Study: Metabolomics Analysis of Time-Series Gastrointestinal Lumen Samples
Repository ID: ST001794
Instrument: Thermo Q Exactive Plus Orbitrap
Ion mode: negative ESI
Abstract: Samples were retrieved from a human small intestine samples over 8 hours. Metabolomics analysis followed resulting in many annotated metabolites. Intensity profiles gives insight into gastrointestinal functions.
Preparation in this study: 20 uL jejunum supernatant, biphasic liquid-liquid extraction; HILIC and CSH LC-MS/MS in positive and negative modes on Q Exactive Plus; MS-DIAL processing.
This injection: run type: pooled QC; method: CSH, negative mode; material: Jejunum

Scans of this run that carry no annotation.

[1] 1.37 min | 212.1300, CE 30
Peak m/z	Relative intensity
148.1114	100
146.0958	52
140.9998	33
92.0489	30
136.0420	22
156.0106	20
197.8220	6
134.0262	5

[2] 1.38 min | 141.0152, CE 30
Peak m/z	Relative intensity
141.0191	100
109.4625	89
78.8049	66

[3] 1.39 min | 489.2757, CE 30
Peak m/z	Relative intensity
283.1091	100
489.2754	3
196.7767	1
283.1849	1

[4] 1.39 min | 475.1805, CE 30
Peak m/z	Relative intensity
172.9565	100
154.9459	83
301.2163	26
299.2009	14
174.9529	9
257.2256	9
392.8500	5
202.9597	4
118.9344	4
452.9472	4
250.7817	4
260.9954	4
169.7957	4
456.6793	3

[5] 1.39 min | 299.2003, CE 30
Peak m/z	Relative intensity
299.2002	100
74.7982	1
196.5691	1

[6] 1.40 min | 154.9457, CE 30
Peak m/z	Relative intensity
154.9458	100
71.0134	1
84.9402	1
152.1144	1

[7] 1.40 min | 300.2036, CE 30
Peak m/z	Relative intensity
300.2037	100
75.0492	1
75.0542	1

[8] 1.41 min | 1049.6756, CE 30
Peak m/z	Relative intensity
255.2318	100
480.3078	75
224.0681	9
554.3440	3
78.9575	3
242.0790	2
168.0413	2
480.3694	1

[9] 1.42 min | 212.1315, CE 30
Peak m/z	Relative intensity
148.1115	100
146.0959	52
140.9998	38
92.0489	34
156.0109	25
136.0420	23

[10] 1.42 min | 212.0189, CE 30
Peak m/z	Relative intensity
148.1115	100
146.0959	47
140.9999	33
92.0489	30
136.0423	23
156.0107	22
134.0267	8

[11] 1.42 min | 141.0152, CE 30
Peak m/z	Relative intensity
109.9673	100
98.1373	94
103.0103	93
87.0715	92
113.8711	79
85.9205	77

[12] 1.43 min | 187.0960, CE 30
Peak m/z	Relative intensity
125.0954	100
187.0960	56
97.0641	6
123.0798	2
169.0858	1
143.1059	1

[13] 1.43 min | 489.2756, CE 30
Peak m/z	Relative intensity
283.1093	100
283.0821	2

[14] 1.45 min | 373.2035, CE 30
Peak m/z	Relative intensity
277.2161	100
277.2423	2
331.2679	1

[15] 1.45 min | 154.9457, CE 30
Peak m/z	Relative intensity
154.9457	100
136.9538	1

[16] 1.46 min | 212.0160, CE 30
Peak m/z	Relative intensity
148.1115	100
146.0959	46
140.9997	34
92.0489	30
136.0419	21
156.0109	19
134.0266	6
198.1060	6

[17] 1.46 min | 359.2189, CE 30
Peak m/z	Relative intensity
277.2160	100
359.2187	15

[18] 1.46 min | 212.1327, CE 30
Peak m/z	Relative intensity
148.1114	100
146.0959	50
140.9999	33
92.0489	32
156.0108	24
136.0420	22

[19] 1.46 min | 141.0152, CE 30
Peak m/z	Relative intensity
141.0185	100
72.3337	100

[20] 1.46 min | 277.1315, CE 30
Peak m/z	Relative intensity
197.2105	100

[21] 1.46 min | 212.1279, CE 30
Peak m/z	Relative intensity
148.1115	100
146.0958	50
140.9998	37
92.0489	31
156.0108	23
136.0420	21
134.0264	5

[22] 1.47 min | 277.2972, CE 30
Peak m/z	Relative intensity
197.9078	100
259.2072	88

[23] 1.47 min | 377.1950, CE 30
Peak m/z	Relative intensity
277.2163	100
98.9703	80
279.2221	5
78.9640	4
278.2196	3
191.1965	2
272.0686	2
253.7298	2

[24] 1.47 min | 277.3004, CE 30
Peak m/z	Relative intensity
233.2270	100
259.2064	95
275.2016	87

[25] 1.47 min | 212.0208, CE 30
Peak m/z	Relative intensity
148.1115	100
146.0958	50
140.9999	34
92.0489	30
156.0106	25
136.0423	23
212.0238	9
134.0267	5

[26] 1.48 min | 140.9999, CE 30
Peak m/z	Relative intensity
77.0094	100
108.1565	99
84.4764	91

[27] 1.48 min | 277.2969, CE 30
Peak m/z	Relative intensity
233.2265	100
259.2072	78
275.2022	71

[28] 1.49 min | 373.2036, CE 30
Peak m/z	Relative intensity
277.2162	100
331.2654	1

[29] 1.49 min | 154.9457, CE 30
Peak m/z	Relative intensity
154.9457	100
72.9913	1

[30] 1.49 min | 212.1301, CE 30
Peak m/z	Relative intensity
148.1115	100
146.0959	49
140.9998	32
92.0488	29
156.0109	23
136.0421	22
212.1338	8
